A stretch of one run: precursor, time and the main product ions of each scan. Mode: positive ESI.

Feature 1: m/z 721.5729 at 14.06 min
86.097;3
104.107;2
184.073;57
185.078;7
337.235;16
721.573;100

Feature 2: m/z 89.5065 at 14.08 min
55.935;11
71.940;3
72.044;4
72.081;8
72.937;46
74.998;4
77.999;4
87.004;100

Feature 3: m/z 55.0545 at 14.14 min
50.509;6
53.003;20
53.039;38
55.055;100

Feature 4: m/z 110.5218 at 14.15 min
70.065;6
72.937;4
77.999;4
87.004;100
88.004;63
90.948;4
96.009;20
97.009;69
106.015;7

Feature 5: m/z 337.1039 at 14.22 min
63.894;1
92.080;1
224.849;1
337.104;100

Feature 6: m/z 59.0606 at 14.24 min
57.053;2
59.061;100

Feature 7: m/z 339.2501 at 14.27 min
63.031;4
124.106;4
267.159;4
283.169;17
321.207;6
321.239;4
339.251;100

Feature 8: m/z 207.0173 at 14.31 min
115.964;100
133.975;45
156.991;5
158.011;4
165.991;10
184.002;30

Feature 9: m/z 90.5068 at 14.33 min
57.935;48
65.039;23
72.081;46
88.004;100

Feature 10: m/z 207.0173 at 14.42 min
115.964;100
116.972;4
133.975;49
156.990;4
158.011;5
165.991;10
184.002;34

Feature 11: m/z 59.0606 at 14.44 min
57.436;3
59.061;100

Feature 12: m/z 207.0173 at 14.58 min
115.964;100
133.975;41
156.991;6
158.011;4
165.991;10
184.002;28

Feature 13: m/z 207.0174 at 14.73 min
115.964;100
116.971;4
133.975;48
142.975;4
156.991;8
165.991;11
184.002;32

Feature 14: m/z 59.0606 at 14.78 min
53.488;2
59.061;100

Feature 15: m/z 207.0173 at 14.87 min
115.964;100
133.975;45
156.991;5
158.011;4
165.991;12
184.001;29

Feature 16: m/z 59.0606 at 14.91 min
57.838;2
59.049;20
59.061;100
59.069;37

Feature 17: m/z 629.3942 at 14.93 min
56.034;4
337.216;11
340.189;3
448.246;4
504.311;100
629.391;48

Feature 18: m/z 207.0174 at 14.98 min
115.964;100
116.972;3
133.975;43
156.991;5
158.011;4
165.991;10
184.001;28

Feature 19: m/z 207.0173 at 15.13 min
115.964;100
116.972;3
133.975;43
156.991;6
158.011;3
165.991;12
184.002;27

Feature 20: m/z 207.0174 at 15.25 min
115.964;100
116.972;3
133.975;46
142.975;4
156.991;6
158.011;4
165.991;11
184.002;33

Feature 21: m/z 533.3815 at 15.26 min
58.968;2
103.086;2
208.139;3
319.226;7
337.235;21
339.252;15
384.038;2
413.168;2
434.823;2
533.381;100

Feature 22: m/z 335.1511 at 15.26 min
157.015;15
169.016;15
170.995;12
174.990;26
185.011;19
189.006;87
197.047;10
199.026;16
203.021;38
209.011;10
215.021;15
223.026;21
225.042;100
227.057;22
243.052;28
279.089;63
333.135;12
335.154;30

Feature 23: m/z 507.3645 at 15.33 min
111.959;3
146.982;8
197.105;4
227.125;44
248.167;4
319.223;10
337.232;17
339.250;61
445.257;3
507.369;100

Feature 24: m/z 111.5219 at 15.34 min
57.935;4
70.065;11
71.060;4
84.081;3
88.004;79
89.002;62
95.060;3
97.009;100
98.007;69
106.015;11
107.012;8
109.028;4

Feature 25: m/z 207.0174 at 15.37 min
115.964;100
116.972;4
133.975;47
156.990;5
158.011;5
165.991;9
184.002;32

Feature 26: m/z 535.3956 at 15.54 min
219.135;10
339.250;100
476.246;7
535.397;89

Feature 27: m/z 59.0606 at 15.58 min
59.049;19
59.061;100
59.069;44

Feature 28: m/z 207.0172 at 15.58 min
115.964;100
116.971;3
133.975;46
142.975;3
156.991;6
158.011;4
165.991;9
184.001;32

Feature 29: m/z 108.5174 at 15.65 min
67.054;73
68.050;69
80.050;26
81.045;43
82.065;52
86.006;100

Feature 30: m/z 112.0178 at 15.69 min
70.065;3
71.060;4
88.004;7
89.002;70
97.009;8
98.007;100
107.013;12
110.025;6

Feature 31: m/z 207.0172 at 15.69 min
115.964;100
116.972;3
133.974;48
156.990;7
158.011;4
165.991;12
184.001;32

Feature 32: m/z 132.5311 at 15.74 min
79.996;6
86.096;6
88.004;10
88.021;3
89.002;74
97.009;11
98.007;100
107.012;12
110.025;6
115.964;4
117.959;21
118.967;6
119.031;3

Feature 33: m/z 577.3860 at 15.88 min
92.081;4
174.106;3
176.138;4
283.169;100
339.232;90
503.802;4

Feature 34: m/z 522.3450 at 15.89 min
58.066;4
184.073;100
185.077;45
186.078;28
522.347;4

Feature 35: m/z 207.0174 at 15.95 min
115.964;100
116.972;4
133.975;45
142.975;4
156.990;5
158.011;4
165.991;12
184.002;28

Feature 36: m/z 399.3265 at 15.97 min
81.070;5
95.085;8
109.101;8
121.101;7
135.117;15
147.117;7
149.132;6
161.133;17
163.148;5
175.148;8
184.073;6
215.180;8
229.195;6
243.211;6
257.226;9
289.215;6
317.247;8
399.321;100

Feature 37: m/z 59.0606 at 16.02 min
50.831;3
51.900;3
59.061;100

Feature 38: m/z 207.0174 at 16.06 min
115.964;100
133.975;46
156.990;5
165.991;12
184.002;28

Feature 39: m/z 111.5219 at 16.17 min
57.935;3
70.065;5
78.999;4
88.004;85
89.002;62
97.010;100
98.007;77
106.015;11
107.013;8
109.028;6

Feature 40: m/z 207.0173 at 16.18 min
115.964;100
116.972;3
133.975;43
156.991;5
158.011;3
165.991;11
184.002;28

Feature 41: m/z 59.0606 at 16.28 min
50.394;2
59.061;100

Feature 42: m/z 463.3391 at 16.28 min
106.120;4
120.980;4
150.981;4
239.161;100
247.166;23
311.282;4
342.850;4
463.335;12

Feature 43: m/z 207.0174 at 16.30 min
115.964;100
133.975;41
156.991;5
158.011;4
165.991;9
184.001;28

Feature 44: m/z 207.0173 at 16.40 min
115.964;100
116.972;4
133.975;45
156.991;7
158.011;3
165.991;10
184.002;30

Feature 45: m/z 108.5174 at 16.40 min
67.054;96
68.050;53
81.045;66
86.006;100
95.012;42

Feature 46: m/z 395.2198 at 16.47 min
145.016;9
158.995;14
173.010;42
174.990;23
177.005;31
187.026;13
189.006;48
191.021;23
195.068;17
203.021;16
209.083;18
217.037;14
227.059;9
313.166;36
331.177;97
349.187;100
367.198;37
373.226;11

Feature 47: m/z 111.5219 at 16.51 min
57.935;4
70.065;14
84.081;3
85.076;3
88.004;73
89.002;56
95.060;4
97.009;100
98.007;67
106.015;9
107.013;6
109.028;6

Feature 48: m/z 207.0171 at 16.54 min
115.964;100
116.972;3
133.975;43
156.991;4
158.011;4
165.990;11
184.001;25

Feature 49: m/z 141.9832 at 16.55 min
59.930;18
100.957;5
118.967;100
141.983;5

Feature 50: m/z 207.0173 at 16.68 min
115.964;100
133.975;41
156.990;4
158.011;3
165.991;12
184.002;24

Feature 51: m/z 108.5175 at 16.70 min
67.054;77
68.050;100
81.045;63
82.065;71
86.006;45
95.012;59

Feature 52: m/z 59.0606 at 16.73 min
51.465;3
53.817;3
57.556;3
59.061;100

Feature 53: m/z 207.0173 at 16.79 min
115.964;100
133.975;43
156.990;6
158.011;4
165.991;10
184.001;28

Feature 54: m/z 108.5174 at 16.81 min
55.893;28
65.039;31
65.985;26
67.054;65
68.050;100
80.050;49
81.045;51
81.070;41
82.065;43
86.006;96
93.045;31

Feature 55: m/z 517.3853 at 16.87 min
104.107;19
105.110;5
146.982;7
174.189;4
184.073;3
219.137;3
237.146;27
239.161;12
244.038;3
303.227;4
457.231;4
458.235;26
517.386;100

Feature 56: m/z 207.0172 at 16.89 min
115.964;100
133.975;46
156.991;7
158.011;4
165.991;10
184.001;33

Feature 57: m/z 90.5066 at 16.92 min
57.935;68
72.081;24
74.937;15
88.004;100

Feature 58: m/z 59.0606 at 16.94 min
59.049;34
59.061;100
59.069;40

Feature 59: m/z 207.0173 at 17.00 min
115.964;100
133.975;45
142.975;3
156.991;7
158.011;5
165.991;10
184.001;29

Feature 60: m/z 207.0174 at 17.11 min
115.964;100
133.975;41
142.975;3
156.991;6
158.010;3
165.991;11
184.002;27

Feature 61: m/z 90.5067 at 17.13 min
57.935;79
57.938;13
72.081;35
74.938;18
88.004;100

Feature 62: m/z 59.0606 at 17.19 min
50.264;4
51.776;4
53.841;4
59.061;100

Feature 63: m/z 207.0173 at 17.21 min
115.964;100
116.972;3
133.975;49
156.990;5
158.011;4
165.991;10
184.001;31

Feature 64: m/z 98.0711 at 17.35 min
54.968;5
56.050;12
57.045;17
64.893;7
70.065;16
72.937;9
80.892;7
81.045;6
98.071;100

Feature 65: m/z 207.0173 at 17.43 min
115.964;100
133.975;43
156.990;6
158.011;4
165.991;11
184.002;30

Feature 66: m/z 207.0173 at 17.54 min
115.964;100
133.975;52
156.990;6
158.011;4
165.991;12
184.002;33

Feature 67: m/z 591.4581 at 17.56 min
122.033;2
132.040;2
146.944;2
183.093;2
239.824;3
254.286;2
311.219;13
339.250;47
591.459;100

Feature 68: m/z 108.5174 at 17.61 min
54.988;26
67.054;62
68.050;71
80.050;42
81.045;66
82.065;70
83.902;31
86.006;100

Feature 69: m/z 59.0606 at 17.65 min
59.049;26
59.061;100
59.069;14

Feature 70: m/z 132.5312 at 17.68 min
86.096;11
88.004;10
88.022;12
89.002;70
97.010;10
98.007;100
98.905;4
107.013;14
110.025;6
115.964;5
117.960;24
118.968;5
121.966;5

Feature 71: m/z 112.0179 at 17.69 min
59.930;4
70.065;6
88.004;7
89.002;79
97.010;11
98.007;100
107.013;20
110.026;5

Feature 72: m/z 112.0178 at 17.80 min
63.082;4
70.065;6
89.002;78
97.009;6
98.007;100
107.013;19

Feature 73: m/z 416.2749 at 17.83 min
50.081;3
156.064;4
303.146;11
304.149;10
329.717;5
416.274;100

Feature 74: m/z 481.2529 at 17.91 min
301.141;12
340.293;13
413.266;100

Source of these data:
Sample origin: Homo sapiens
Method: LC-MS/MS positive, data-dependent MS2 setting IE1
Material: plasma (reference material SRM 1950)
Dataset: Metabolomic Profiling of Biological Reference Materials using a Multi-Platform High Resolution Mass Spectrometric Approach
